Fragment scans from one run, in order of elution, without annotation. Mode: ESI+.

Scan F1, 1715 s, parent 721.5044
- +++ >40%: 397.327, 595.410, 661.566, 663.594, 676.690, 703.510
- ++ 10-40%: 454.897, 468.268, 594.302, 596.315, 636.189, 685.630, 686.582, 704.375

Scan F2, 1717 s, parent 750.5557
- +++ >40%: 663.478
- + <10%: 607.403, 662.176, 689.675, 692.490, 732.315, 733.243

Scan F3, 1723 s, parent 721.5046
- +++ >40%: 468.959, 594.333, 595.432, 636.276, 637.284, 661.729, 663.428, 667.602, 702.777, 703.656, 704.541, 712.018
- ++ 10-40%: 559.710, 676.971

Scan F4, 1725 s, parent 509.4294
- +++ >40%: 356.270
- ++ 10-40%: 154.073, 478.340
- + <10%: 357.326, 449.337, 479.427, 491.432, 492.345

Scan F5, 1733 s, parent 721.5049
- +++ >40%: 397.251, 595.350, 636.177, 664.337, 702.687, 703.572, 704.395
- ++ 10-40%: 452.336, 469.156, 551.355, 594.335, 604.798, 663.263, 675.643

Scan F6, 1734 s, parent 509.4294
- +++ >40%: 356.250, 509.427
- ++ 10-40%: 154.117, 478.381
- + <10%: 357.332, 449.404, 479.345, 491.448

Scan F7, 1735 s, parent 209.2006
- +++ >40%: 148.982, 166.988, 191.016
- ++ 10-40%: 139.046, 182.191
- + <10%: 100.097

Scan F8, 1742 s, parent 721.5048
- +++ >40%: 636.379, 703.598
- ++ 10-40%: 580.416, 594.453, 619.403, 661.514, 662.292, 666.251, 685.436, 691.090, 702.630, 704.709, 705.956, 713.614

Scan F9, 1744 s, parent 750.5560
- +++ >40%: 663.377, 750.555
- ++ 10-40%: 732.696
- + <10%: 607.349, 691.837, 715.432

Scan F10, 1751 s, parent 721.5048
- +++ >40%: 721.498
- ++ 10-40%: 595.383, 663.285
- + <10%: 263.146, 397.318, 443.345, 474.518, 510.569, 547.335, 609.612, 636.246, 661.450, 703.605, 704.622

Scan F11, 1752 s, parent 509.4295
- +++ >40%: 356.292
- ++ 10-40%: 154.122, 478.384
- + <10%: 357.274, 491.468

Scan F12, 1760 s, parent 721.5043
- +++ >40%: 397.240, 594.481, 636.502, 703.206, 703.994
- ++ 10-40%: 348.996, 453.141, 533.714, 586.335, 605.312, 618.274, 661.393, 663.394, 686.507

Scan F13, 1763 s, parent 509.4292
- +++ >40%: 356.284
- ++ 10-40%: 154.074, 357.318, 478.435, 491.448
- + <10%: 479.483

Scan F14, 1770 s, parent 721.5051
- +++ >40%: 397.323, 636.378, 661.494, 663.348, 702.759, 703.653
- ++ 10-40%: 533.412, 585.177, 594.321, 595.920, 603.170, 646.749, 693.627, 704.471

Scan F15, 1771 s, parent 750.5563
- +++ >40%: 663.376
- ++ 10-40%: 607.411, 732.699, 733.588
- + <10%: 665.198, 692.544

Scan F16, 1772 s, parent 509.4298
- +++ >40%: 356.269
- ++ 10-40%: 154.059, 357.251, 478.439, 491.442
- + <10%: 123.133, 449.313, 479.312

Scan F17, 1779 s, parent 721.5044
- +++ >40%: 397.348, 469.205, 527.916, 604.760, 636.298, 661.375, 663.460, 702.652, 704.568
- ++ 10-40%: 407.221, 594.458, 676.561, 699.797, 703.560

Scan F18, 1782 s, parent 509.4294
- +++ >40%: 356.299
- ++ 10-40%: 154.100, 478.394
- + <10%: 357.328, 450.775, 491.403

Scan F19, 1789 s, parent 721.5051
- +++ >40%: 595.281, 636.318, 703.519, 704.505
- ++ 10-40%: 283.211, 339.229, 397.340, 494.730, 531.174, 662.666, 663.393, 664.325, 675.300, 686.228

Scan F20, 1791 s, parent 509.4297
- +++ >40%: 356.310
- ++ 10-40%: 154.060, 357.264, 478.415
- + <10%: 123.055, 155.033, 449.213, 450.989, 479.340

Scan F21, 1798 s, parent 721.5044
- +++ >40%: 636.451, 703.723
- ++ 10-40%: 303.013, 425.315, 545.312, 605.424, 625.423, 661.415, 662.820, 663.568, 685.472, 701.988, 702.991, 704.677

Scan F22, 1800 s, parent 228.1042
- +++ >40%: 167.841, 170.015, 187.029, 210.134, 211.150
- ++ 10-40%: 149.101, 153.060, 169.118, 185.200, 186.053, 192.053, 193.246
- + <10%: 103.097, 127.001

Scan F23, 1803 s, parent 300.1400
- +++ >40%: 240.195, 283.249
- ++ 10-40%: 213.171, 243.183, 272.241

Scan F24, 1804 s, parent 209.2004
- +++ >40%: 148.923, 166.836, 182.122, 190.995
- ++ 10-40%: 100.107, 139.065, 153.095
- + <10%: 167.959

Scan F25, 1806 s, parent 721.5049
- +++ >40%: 636.434, 663.355, 702.762, 703.633, 704.667
- ++ 10-40%: 283.258, 397.331, 471.434, 593.284, 595.255, 661.635, 685.532, 686.517, 698.773

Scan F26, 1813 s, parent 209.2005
- +++ >40%: 148.983, 166.964, 182.100, 190.953
- ++ 10-40%: 100.138, 139.004, 153.117

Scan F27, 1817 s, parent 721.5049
- +++ >40%: 595.349, 636.323, 661.615, 685.516, 702.842, 703.867
- ++ 10-40%: 442.359, 594.355, 609.266, 657.695, 661.012, 663.456, 704.647, 712.771

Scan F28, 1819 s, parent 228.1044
- +++ >40%: 167.982, 170.126, 186.774, 210.854
- ++ 10-40%: 169.202, 182.191, 196.147, 205.049, 209.811
- + <10%: 87.106, 113.056, 167.115, 185.021, 212.978

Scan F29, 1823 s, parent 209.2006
- +++ >40%: 148.930, 166.976, 190.963
- ++ 10-40%: 139.109, 182.131
- + <10%: 100.114, 153.061, 166.096

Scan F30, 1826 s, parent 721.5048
- +++ >40%: 721.500
- + <10%: 397.187, 489.135, 525.035, 590.443, 593.376, 595.233, 604.182, 660.841, 661.543, 663.285, 702.620, 703.622, 704.504

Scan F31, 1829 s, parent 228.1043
- +++ >40%: 168.057, 170.092, 187.028, 211.184
- ++ 10-40%: 125.984, 127.889, 135.169, 142.178, 144.098, 164.055, 175.096, 186.091, 210.212, 225.970

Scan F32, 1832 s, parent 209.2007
- +++ >40%: 148.989, 182.182, 191.026
- ++ 10-40%: 139.093, 167.018
- + <10%: 100.128, 166.132

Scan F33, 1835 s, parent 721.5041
- +++ >40%: 595.273, 636.508, 661.319, 663.504, 678.121, 703.488
- ++ 10-40%: 267.100, 303.094, 397.145, 401.169, 440.198, 580.286, 660.589, 704.281

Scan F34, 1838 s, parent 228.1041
- +++ >40%: 168.094, 170.070, 186.158, 186.996, 211.142
- ++ 10-40%: 101.120, 102.126, 142.172, 151.184, 188.009, 210.225
- + <10%: 83.062, 88.012, 213.037

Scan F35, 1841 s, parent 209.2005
- +++ >40%: 148.973, 190.999
- ++ 10-40%: 139.009, 166.979, 182.195
- + <10%: 152.119, 153.092, 167.916

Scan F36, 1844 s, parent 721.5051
- +++ >40%: 595.316, 636.348, 661.267, 703.506, 704.429
- ++ 10-40%: 442.302, 585.095, 594.405, 663.454, 673.311, 677.341, 678.050, 686.044, 702.536

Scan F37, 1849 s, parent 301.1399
- +++ >40%: 159.137, 177.219, 245.140, 283.300
- ++ 10-40%: 138.995, 223.097, 228.999, 231.030, 245.786, 256.106, 282.178
- + <10%: 216.201

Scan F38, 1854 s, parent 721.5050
- +++ >40%: 397.320, 580.507, 595.358, 636.357, 661.603, 663.475, 702.690, 703.571, 704.623
- ++ 10-40%: 307.934, 579.119, 639.195, 668.307, 685.544

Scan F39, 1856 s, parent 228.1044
- +++ >40%: 168.037, 170.092, 186.985
- ++ 10-40%: 86.089, 101.123, 141.036, 142.171, 167.102, 193.105, 210.161, 211.077, 212.963
- + <10%: 126.130, 181.102

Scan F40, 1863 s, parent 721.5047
- +++ >40%: 442.355, 636.320, 661.655, 663.343, 685.495, 687.521, 703.485, 704.595
- ++ 10-40%: 397.324, 580.314, 606.443, 625.316, 647.590, 702.589

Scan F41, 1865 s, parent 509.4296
- +++ >40%: 356.410
- ++ 10-40%: 154.064, 357.379, 478.353, 491.311
- + <10%: 123.107, 449.364, 450.319, 451.534, 492.460

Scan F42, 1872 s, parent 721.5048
- +++ >40%: 397.275, 594.381, 636.315, 661.340, 663.548, 685.224, 703.183
- ++ 10-40%: 387.194, 441.842, 465.161, 576.371, 617.517, 639.581, 704.505

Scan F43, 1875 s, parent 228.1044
- +++ >40%: 167.958, 170.053, 187.041, 210.986
- ++ 10-40%: 133.151, 169.139, 182.203, 185.076, 186.189, 187.985
- + <10%: 124.055, 128.045, 154.010, 164.952

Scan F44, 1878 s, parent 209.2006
- +++ >40%: 148.981, 182.119, 190.957
- ++ 10-40%: 100.047, 139.125, 167.069
- + <10%: 153.116, 166.127, 167.963

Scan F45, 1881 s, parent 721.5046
- +++ >40%: 397.305, 595.389, 661.495, 685.621, 703.657, 704.556, 713.167
- ++ 10-40%: 441.254, 527.395, 579.377, 594.629, 605.189, 662.727, 664.314

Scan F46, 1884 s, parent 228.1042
- +++ >40%: 168.038, 187.024, 211.185
- ++ 10-40%: 108.056, 144.089, 169.100, 170.105, 175.099, 186.094, 210.151
- + <10%: 69.081, 147.118, 200.147

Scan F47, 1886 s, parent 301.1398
- +++ >40%: 171.107, 245.187
- ++ 10-40%: 178.822, 239.924, 241.244, 255.264, 283.704
- + <10%: 97.024, 107.146, 137.061, 145.056, 212.250

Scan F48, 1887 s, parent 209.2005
- +++ >40%: 148.910, 182.098, 190.955
- ++ 10-40%: 139.049, 166.993
- + <10%: 100.058, 153.045, 166.070, 167.979

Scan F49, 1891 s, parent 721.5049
- +++ >40%: 397.246, 527.708, 595.342, 599.600, 636.344, 661.385, 662.843, 685.739, 702.739, 703.751
- ++ 10-40%: 585.213, 594.439, 604.829, 639.601

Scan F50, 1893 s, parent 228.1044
- +++ >40%: 167.921, 186.005, 186.943
- ++ 10-40%: 140.883, 142.133, 169.873, 184.153, 193.143, 209.175, 210.138, 211.108
- + <10%: 69.011, 142.865, 170.926

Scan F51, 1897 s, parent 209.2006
- +++ >40%: 148.997, 167.002, 182.195, 191.026
- ++ 10-40%: 139.103

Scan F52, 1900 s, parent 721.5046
- +++ >40%: 397.199, 580.346, 636.300, 661.335, 662.646, 663.501, 685.663, 693.600, 702.580, 703.546, 704.486
- ++ 10-40%: 426.434, 467.289, 585.590

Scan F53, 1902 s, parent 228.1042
- +++ >40%: 168.105, 170.010, 187.046, 210.199
- ++ 10-40%: 58.036, 86.013, 155.908, 169.054, 182.164, 186.217, 211.226
- + <10%: 129.067, 133.170, 220.746

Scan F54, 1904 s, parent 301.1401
- +++ >40%: 140.080, 240.216, 241.189, 245.202, 283.259
- ++ 10-40%: 81.048, 189.229, 203.178, 282.294, 284.181

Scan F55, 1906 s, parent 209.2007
- +++ >40%: 148.966, 167.032, 191.085
- ++ 10-40%: 139.115, 153.122, 182.133
- + <10%: 100.074, 189.904

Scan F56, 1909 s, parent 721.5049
- +++ >40%: 397.438, 636.366, 661.501, 702.590, 703.553, 704.485
- ++ 10-40%: 469.189, 585.184, 594.808, 605.751, 631.156, 646.486, 677.970, 678.773

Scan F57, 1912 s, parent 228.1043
- +++ >40%: 168.065, 170.035, 186.081, 187.001, 211.180
- ++ 10-40%: 108.006, 142.037, 210.177, 212.927
- + <10%: 129.112, 141.145, 184.088, 193.201, 200.100

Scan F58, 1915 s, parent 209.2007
- +++ >40%: 148.936, 166.859, 190.915
- ++ 10-40%: 139.029, 168.051, 182.159
- + <10%: 100.119, 110.116, 152.168, 191.909

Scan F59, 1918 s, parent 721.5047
- +++ >40%: 703.590
- ++ 10-40%: 397.165, 442.274, 443.160, 594.423, 595.331, 635.389, 636.318, 636.960, 660.406, 662.245, 663.383, 685.226, 704.515

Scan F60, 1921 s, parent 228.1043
- +++ >40%: 167.909, 187.123, 210.085, 211.183
- ++ 10-40%: 86.971, 107.967, 141.158, 142.107, 150.082, 164.991, 184.953, 192.177, 193.172, 204.915

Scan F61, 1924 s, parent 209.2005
- +++ >40%: 148.996, 166.875, 191.028
- ++ 10-40%: 100.087, 139.054, 182.190
- + <10%: 167.938

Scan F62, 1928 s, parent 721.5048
- +++ >40%: 595.240, 636.170, 661.063, 663.417, 702.685, 703.572
- ++ 10-40%: 397.127, 443.209, 488.017, 495.468, 537.470, 585.127, 605.718, 704.424

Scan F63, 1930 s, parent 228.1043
- +++ >40%: 100.119, 167.906, 169.837, 187.019, 210.202
- ++ 10-40%: 87.084, 88.067, 118.094, 126.078, 137.035, 186.016, 188.040, 223.009
- + <10%: 83.083

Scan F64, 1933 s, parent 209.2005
- +++ >40%: 139.059, 148.952, 166.887, 182.219, 190.983
- ++ 10-40%: 100.131, 152.153
- + <10%: 109.066, 153.101

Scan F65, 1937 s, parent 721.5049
- +++ >40%: 397.201, 479.206, 585.428, 636.267, 661.274, 663.377, 685.451, 702.817, 703.559, 704.224
- ++ 10-40%: 443.319, 579.404, 595.256, 603.059

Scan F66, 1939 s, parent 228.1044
- +++ >40%: 168.009, 187.010, 211.165
- ++ 10-40%: 141.103, 167.159, 169.172, 170.112, 186.103, 187.858
- + <10%: 112.109, 166.166, 171.005, 175.178, 209.913

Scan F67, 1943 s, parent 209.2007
- +++ >40%: 148.945, 166.936, 182.134, 190.917
- ++ 10-40%: 100.132, 139.079
- + <10%: 152.088, 153.078, 166.125, 167.960

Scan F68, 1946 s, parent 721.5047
- +++ >40%: 539.512, 595.401, 605.602, 636.226, 661.494, 663.614, 685.555, 702.935, 703.618
- ++ 10-40%: 487.136, 552.323, 558.519, 637.093, 676.958

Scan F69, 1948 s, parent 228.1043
- +++ >40%: 167.995, 168.976, 169.827, 187.175, 187.839, 210.125, 211.070
- ++ 10-40%: 87.023, 107.942, 117.147, 141.966, 154.041, 174.945, 181.859

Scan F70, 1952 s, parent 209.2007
- +++ >40%: 148.933, 190.949
- ++ 10-40%: 139.039, 167.043, 182.134
- + <10%: 100.122, 168.136

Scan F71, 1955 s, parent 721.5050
- +++ >40%: 636.632, 661.657, 684.568, 702.447, 703.506
- ++ 10-40%: 397.188, 443.377, 503.311, 521.500, 593.983, 625.667, 663.489, 685.500, 704.478

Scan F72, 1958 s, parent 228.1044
- +++ >40%: 168.064, 170.011, 186.982, 210.142, 211.039
- ++ 10-40%: 86.018, 127.084, 141.984, 143.141, 152.040, 156.104, 168.939, 182.117, 186.192

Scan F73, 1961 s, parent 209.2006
- +++ >40%: 148.999, 166.964, 191.049
- ++ 10-40%: 100.107, 139.097
- + <10%: 152.154, 190.054, 191.872

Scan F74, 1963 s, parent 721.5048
- +++ >40%: 636.355, 703.153, 704.054
- ++ 10-40%: 196.061, 443.216, 547.276, 595.409, 605.792, 637.166, 661.524, 662.474, 663.381, 677.881, 685.547

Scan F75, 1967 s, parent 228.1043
- +++ >40%: 167.864, 170.112, 186.926
- ++ 10-40%: 88.126, 142.097, 169.105, 185.174, 186.008, 204.224, 204.963, 210.055, 211.010
- + <10%: 100.112, 126.043

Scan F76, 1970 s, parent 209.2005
- +++ >40%: 148.934, 167.031, 190.982
- ++ 10-40%: 139.086, 182.169
- + <10%: 100.129, 152.148, 153.183

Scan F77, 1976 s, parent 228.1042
- +++ >40%: 87.080, 107.069, 168.119, 192.202, 211.215
- ++ 10-40%: 86.115, 126.160, 167.187, 171.940, 175.186, 188.188, 193.215, 200.186, 204.919

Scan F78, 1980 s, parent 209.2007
- +++ >40%: 149.003, 166.994, 190.990
- ++ 10-40%: 100.127, 139.056, 182.229
- + <10%: 153.201, 168.025, 192.161

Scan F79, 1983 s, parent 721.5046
- +++ >40%: 397.127, 594.370, 636.551, 661.330, 663.337, 703.470, 704.745
- ++ 10-40%: 323.172, 432.182, 453.115, 595.553, 615.358, 660.183, 691.547

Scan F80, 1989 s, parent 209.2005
- +++ >40%: 139.045, 148.930, 182.101, 190.926
- ++ 10-40%: 166.998
- + <10%: 167.902

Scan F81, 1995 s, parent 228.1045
- +++ >40%: 168.014, 170.006, 186.938, 211.168
- ++ 10-40%: 87.086, 111.060, 135.156, 147.906, 151.089, 167.104, 186.025, 193.168, 209.183, 210.176

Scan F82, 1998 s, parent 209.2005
- +++ >40%: 148.951, 191.037
- ++ 10-40%: 139.064, 166.936, 182.124
- + <10%: 100.121, 152.080, 166.166, 189.895

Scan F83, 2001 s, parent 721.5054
- +++ >40%: 397.275, 636.298, 661.579, 702.952, 703.684
- ++ 10-40%: 443.302, 520.619, 529.848, 647.272, 662.416, 663.463, 685.537, 704.543, 712.684

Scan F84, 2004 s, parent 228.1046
- +++ >40%: 167.802, 170.036, 187.056, 210.237, 211.184
- ++ 10-40%: 100.127, 115.046, 141.166, 186.151, 212.034
- + <10%: 86.029, 107.936, 114.112, 154.964

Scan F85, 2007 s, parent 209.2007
- +++ >40%: 139.072, 148.923, 166.958, 191.021
- + <10%: 152.128, 153.123, 189.959

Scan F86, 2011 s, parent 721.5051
- +++ >40%: 636.401, 661.562, 703.580
- ++ 10-40%: 397.266, 442.342, 454.096, 460.339, 585.117, 594.394, 660.776, 663.363, 664.229, 685.697, 702.514

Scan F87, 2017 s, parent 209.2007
- +++ >40%: 139.016, 148.971, 182.191, 190.971
- ++ 10-40%: 100.061, 166.973
- + <10%: 153.200

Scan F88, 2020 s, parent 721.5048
- +++ >40%: 721.507
- ++ 10-40%: 397.379
- + <10%: 579.226, 580.359, 581.407, 595.075, 603.140, 636.476, 661.195, 661.921, 663.310, 703.759, 704.666, 712.223

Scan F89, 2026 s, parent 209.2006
- +++ >40%: 148.967, 167.010, 182.167, 190.980
- ++ 10-40%: 139.040
- + <10%: 152.182, 153.128

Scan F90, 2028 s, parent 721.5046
- +++ >40%: 397.200, 636.298, 661.279, 663.290, 685.552, 702.460, 703.428, 704.457
- ++ 10-40%: 185.016, 526.880, 565.300, 590.181, 603.135, 657.188

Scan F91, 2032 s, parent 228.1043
- +++ >40%: 168.021
- ++ 10-40%: 87.085, 107.006, 111.017, 116.100, 128.072, 142.167, 170.182, 170.985, 175.124, 186.977, 192.115, 204.901, 211.205

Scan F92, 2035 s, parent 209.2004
- +++ >40%: 148.968, 190.997
- ++ 10-40%: 100.118, 139.044, 167.108, 182.149
- + <10%: 153.193, 168.003

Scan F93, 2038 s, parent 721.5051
- +++ >40%: 579.202, 636.361, 661.275, 685.516, 703.654, 704.487
- ++ 10-40%: 222.183, 397.474, 529.099, 595.392, 603.268, 605.227, 661.979, 664.102

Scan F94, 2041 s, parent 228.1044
- +++ >40%: 166.975, 167.904, 170.063, 187.059, 211.183
- ++ 10-40%: 70.060, 101.127, 124.104, 175.161, 192.135, 193.144, 195.119, 200.157, 205.932

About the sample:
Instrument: LTQ Velos ETD
Method: LC-MS/MS lipidomics positive mode
Run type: blank
Data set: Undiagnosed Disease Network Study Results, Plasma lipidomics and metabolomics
